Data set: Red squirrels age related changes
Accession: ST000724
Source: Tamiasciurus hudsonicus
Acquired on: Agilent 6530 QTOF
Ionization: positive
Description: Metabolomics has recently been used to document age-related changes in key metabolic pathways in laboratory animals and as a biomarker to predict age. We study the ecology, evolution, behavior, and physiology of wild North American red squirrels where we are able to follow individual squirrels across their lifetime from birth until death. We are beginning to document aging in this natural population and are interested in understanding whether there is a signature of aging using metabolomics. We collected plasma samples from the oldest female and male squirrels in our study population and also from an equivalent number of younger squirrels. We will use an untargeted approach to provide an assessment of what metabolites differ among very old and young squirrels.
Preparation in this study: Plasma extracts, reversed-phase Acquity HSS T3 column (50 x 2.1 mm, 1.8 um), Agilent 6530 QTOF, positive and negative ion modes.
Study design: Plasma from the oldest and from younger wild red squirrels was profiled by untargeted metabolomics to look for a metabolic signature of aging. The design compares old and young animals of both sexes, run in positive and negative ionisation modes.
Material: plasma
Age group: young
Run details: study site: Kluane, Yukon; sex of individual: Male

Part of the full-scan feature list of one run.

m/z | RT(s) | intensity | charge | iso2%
483.197 | 1165 | 4.1e3 | - | -
263.201 | 1166 | 1.2e4 | 1 | -
523.185 | 1166 | 7.6e3 | 1 | -
403.214 | 1166 | 5.6e3 | 1 | -
313.093 | 1166 | 5.0e3 | - | -
421.223 | 1166 | 4.7e3 | 1 | -
492.145 | 1166 | 3.8e3 | - | -
477.184 | 1166 | 3.5e3 | 1 | -
200.025 | 1166 | 2.4e3 | - | -
899.439 | 1166 | 2.2e3 | 1 | 40
400.306 | 1166 | 8.4e3 | 1 | -
273.183 | 1168 | 2.8e3 | - | -
363.250 | 1168 | 2.3e3 | - | -
335.222 | 1170 | 5.1e3 | - | -
357.206 | 1170 | 2.9e3 | - | -
127.032 | 1170 | 2.2e3 | - | -
235.168 | 1171 | 4.5e3 | - | -
96.962 | 1171 | 3.8e3 | - | -
167.013 | 1172 | 7.4e3 | - | -
140.994 | 1172 | 3.4e3 | - | -
413.268 | 1173 | 2.9e3 | - | -
140.962 | 1173 | 2.6e3 | - | -
512.336 | 1174 | 1.3e4 | 1 | 8
275.645 | 1174 | 2.7e3 | - | -
359.220 | 1175 | 8.2e3 | 1 | -
338.266 | 1175 | 3.6e3 | - | -
317.214 | 1175 | 2.6e3 | - | -
458.347 | 1177 | 2.1e3 | - | -
343.225 | 1177 | 3.7e3 | - | -
303.158 | 1178 | 2.3e3 | - | -
128.988 | 1178 | 7.6e3 | - | -
536.337 | 1179 | 2.2e3 | 1 | -
289.181 | 1180 | 2.8e3 | - | -
273.185 | 1181 | 2.4e3 | - | -
357.207 | 1181 | 4.6e3 | 1 | -
565.306 | 1181 | 4.0e3 | 1 | 17
335.221 | 1183 | 1.3e4 | 1 | -
293.207 | 1183 | 2.7e3 | 1 | -
295.225 | 1183 | 2.5e3 | - | -
313.236 | 1183 | 2.3e3 | - | -
